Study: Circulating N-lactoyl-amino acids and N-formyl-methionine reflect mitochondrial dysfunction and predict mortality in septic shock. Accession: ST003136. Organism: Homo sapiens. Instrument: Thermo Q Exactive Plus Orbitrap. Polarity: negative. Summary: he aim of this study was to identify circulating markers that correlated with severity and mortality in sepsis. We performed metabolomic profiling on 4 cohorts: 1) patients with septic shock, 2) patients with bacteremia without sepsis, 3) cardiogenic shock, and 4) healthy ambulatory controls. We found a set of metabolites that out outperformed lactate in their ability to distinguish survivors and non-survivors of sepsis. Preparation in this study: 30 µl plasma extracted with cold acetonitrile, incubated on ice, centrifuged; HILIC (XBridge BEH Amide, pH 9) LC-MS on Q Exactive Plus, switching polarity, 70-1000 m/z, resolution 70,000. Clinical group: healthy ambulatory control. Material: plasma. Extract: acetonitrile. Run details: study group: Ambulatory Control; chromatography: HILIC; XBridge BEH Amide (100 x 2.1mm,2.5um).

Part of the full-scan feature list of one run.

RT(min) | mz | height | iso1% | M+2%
4.78 | 795.130 | 5.3e4 | - | -
4.78 | 213.096 | 5.2e4 | - | -
4.78 | 93.035 | 5.2e4 | - | -
4.78 | 541.266 | 5.0e4 | - | -
4.78 | 606.083 | 4.7e4 | - | -
4.78 | 141.011 | 4.7e4 | - | -
4.78 | 362.096 | 4.5e4 | - | -
4.78 | 339.056 | 4.4e4 | - | -
4.78 | 407.070 | 4.3e4 | - | -
4.78 | 570.092 | 3.9e4 | - | -
4.78 | 294.993 | 3.7e4 | - | -
4.78 | 304.978 | 3.5e4 | - | -
4.78 | 278.043 | 3.5e4 | - | -
4.78 | 205.119 | 3.0e4 | - | -
4.80 | 112.015 | 3.2e5 | - | -
4.80 | 590.109 | 2.6e5 | 23 | -
4.80 | 140.023 | 2.0e5 | - | -
4.80 | 360.130 | 1.9e5 | - | -
4.80 | 157.050 | 1.5e5 | - | -
4.80 | 217.083 | 1.1e5 | - | -
4.80 | 181.064 | 9.1e4 | - | -
4.80 | 113.061 | 7.0e4 | - | -
4.80 | 813.069 | 6.8e4 | - | -
4.80 | 280.084 | 5.8e4 | - | -
4.80 | 351.110 | 5.7e4 | - | -
4.80 | 588.143 | 5.7e4 | - | -
4.80 | 277.074 | 5.6e4 | - | -
4.80 | 299.968 | 5.0e4 | - | -
4.80 | 158.939 | 4.0e4 | - | -
4.80 | 97.018 | 3.7e4 | - | -
4.80 | 192.023 | 3.6e4 | - | -
4.81 | 264.035 | 5.2e5 | - | -
4.81 | 194.905 | 1.4e5 | - | -
4.81 | 136.040 | 1.1e5 | - | -
4.81 | 267.010 | 1.0e5 | - | -
4.81 | 445.012 | 9.5e4 | - | -
4.81 | 122.025 | 9.1e4 | - | -
4.81 | 241.988 | 8.3e4 | - | -
4.81 | 200.986 | 5.6e4 | - | -
4.81 | 141.013 | 4.4e4 | - | -
